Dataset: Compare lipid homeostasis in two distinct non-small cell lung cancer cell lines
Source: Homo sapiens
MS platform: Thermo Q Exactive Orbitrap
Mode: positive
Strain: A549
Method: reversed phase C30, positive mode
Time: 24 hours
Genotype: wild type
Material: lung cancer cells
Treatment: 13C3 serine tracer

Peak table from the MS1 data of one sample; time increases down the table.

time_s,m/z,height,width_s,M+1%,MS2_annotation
1411,850.784,7.0e6,10,52,
1412,924.802,2.5e6,8,76,TG 56:6; C59H102O6 [M+NH4]+
1414,796.739,6.6e6,7,62,TG 46:0; C49H94O6 [M+NH4]+
1414,824.767,4.5e6,8,50,
1414,874.786,3.3e6,16,66,
1414,902.817,1.6e6,15,55,
1414,946.740,1.1e6,9,71,
1414,1018.820,1.1e6,8,83,
1414,1046.850,1.1e6,12,70,
1418,996.836,2.9e6,12,70,
1418,1024.867,1.5e6,12,55,
1420,970.820,8.6e6,9,66,
1420,998.850,4.5e6,10,58,
1424,944.804,7.4e6,9,63,
1426,950.817,2.9e6,7,70,
1427,862.786,1.5e6,13,60,
1427,978.848,1.2e6,8,82,
1429,952.831,2.6e6,9,62,
1430,924.802,3.9e6,6,72,TG 56:6; C59H102O6 [M+NH4]+
1431,836.770,1.8e6,9,67,C52H102NO6+
1431,900.802,2.1e6,7,59,
1432,864.800,1.1e6,11,50,
1435,810.754,1.4e6,5,61,
1438,808.637,3.2e6,9,57,
1438,836.668,1.2e6,9,60,
1443,926.817,2.0e6,10,68,C59H108NO6+
1444,902.817,5.5e6,16,69,TG 54:3; C57H104O6 [M+NH4]+
1444,930.849,2.1e6,7,73,
1444,900.802,1.5e6,6,64,
1447,876.802,1.8e7,9,62,TG 52:2; C55H102O6 [M+NH4]+
1447,904.832,8.0e6,9,67,
1450,878.816,1.4e7,8,54,
1451,855.741,1.3e6,6,70,
1451,892.832,1.2e6,8,59,
1452,850.786,3.1e7,8,62,
1453,952.834,1.9e6,7,61,
1454,784.637,2.5e6,8,61,
1455,824.770,1.7e7,7,59,
1455,852.797,9.5e6,10,42,
1455,812.669,1.3e6,8,39,
1456,1024.867,1.1e6,16,66,
1457,926.817,1.2e6,5,60,
1459,1026.881,2.2e6,10,52,
1462,998.852,5.5e6,9,70,
1462,928.833,1.6e6,11,72,
1463,972.836,6.9e6,9,65,
1466,714.618,1.1e6,7,47,
1468,890.817,1.9e6,8,58,
1468,981.864,9.9e5,18,-,
1471,954.848,1.5e6,8,65,
1472,369.351,3.1e6,35,31,
1472,864.801,2.9e6,7,55,TG 51:1; C54H102O6 [M+NH4]+
1472,892.831,1.4e6,8,52,
1473,734.621,4.2e6,7,53,
1473,928.833,1.7e6,7,76,
1473,762.650,1.1e6,3,72,
1477,838.785,1.4e6,6,61,
1481,788.668,1.5e6,9,46,
1482,760.639,3.1e6,8,52,
1485,930.850,1.7e6,20,-,
1489,931.853,1.1e6,20,-,
1489,904.833,1.2e7,8,62,TG 54:2; C57H106O6 [M+NH4]+
1489,932.864,4.5e6,9,62,
1493,906.847,1.2e7,8,61,
1494,878.817,3.0e7,8,61,TG 52:1; C55H104O6 [M+NH4]+
1494,892.833,1.3e6,11,52,
1494,883.773,1.1e6,6,70,
1494,920.862,1.0e6,8,65,
1497,880.828,8.7e6,11,54,
1499,852.802,1.8e7,7,61,
1500,1026.882,1.4e6,12,58,
1505,1000.868,2.3e6,9,62,
1516,892.832,1.7e6,8,61,C56H110NO6+
1520,767.608,1.5e6,8,55,
1521,762.651,1.7e7,8,53,
1521,790.684,5.5e6,8,54,
1522,369.351,9.5e6,8,27,
1529,932.865,4.0e6,11,62,TG 56:2; C59H110O6 [M+NH4]+
1529,958.882,1.1e6,20,75,
1533,960.895,1.2e6,12,72,
1537,934.879,4.0e6,8,69,
1538,906.849,1.1e7,8,61,TG 54:1; C57H108O6 [M+NH4]+
1539,1054.915,1.2e6,12,56,
1541,908.861,4.1e6,12,53,
1544,880.833,1.1e7,7,61,TG 52:0; C55H106O6 [M+NH4]+
1563,762.670,2.1e6,174,56,
1563,389.065,1.5e6,174,-,
1563,407.283,1.4e6,750,-,
1563,739.704,1.2e6,8,-,
1563,727.714,1.0e6,9,-,
1564,749.686,2.5e6,35,20,
1574,369.351,9.2e6,6,34,
1575,960.896,3.1e6,8,69,TG 58:2; C61H114O6 [M+NH4]+
1582,934.880,2.4e6,15,76,
1586,369.351,7.9e6,7,28,
1589,908.864,5.0e6,7,67,TG 54:0; C57H110O6 [M+NH4]+
1589,936.893,1.5e6,10,47,
1614,1014.947,1.2e6,9,55,
1619,988.927,2.3e6,14,75,TG 60:2; C63H118O6 [M+NH4]+
1632,962.912,2.7e6,11,-,
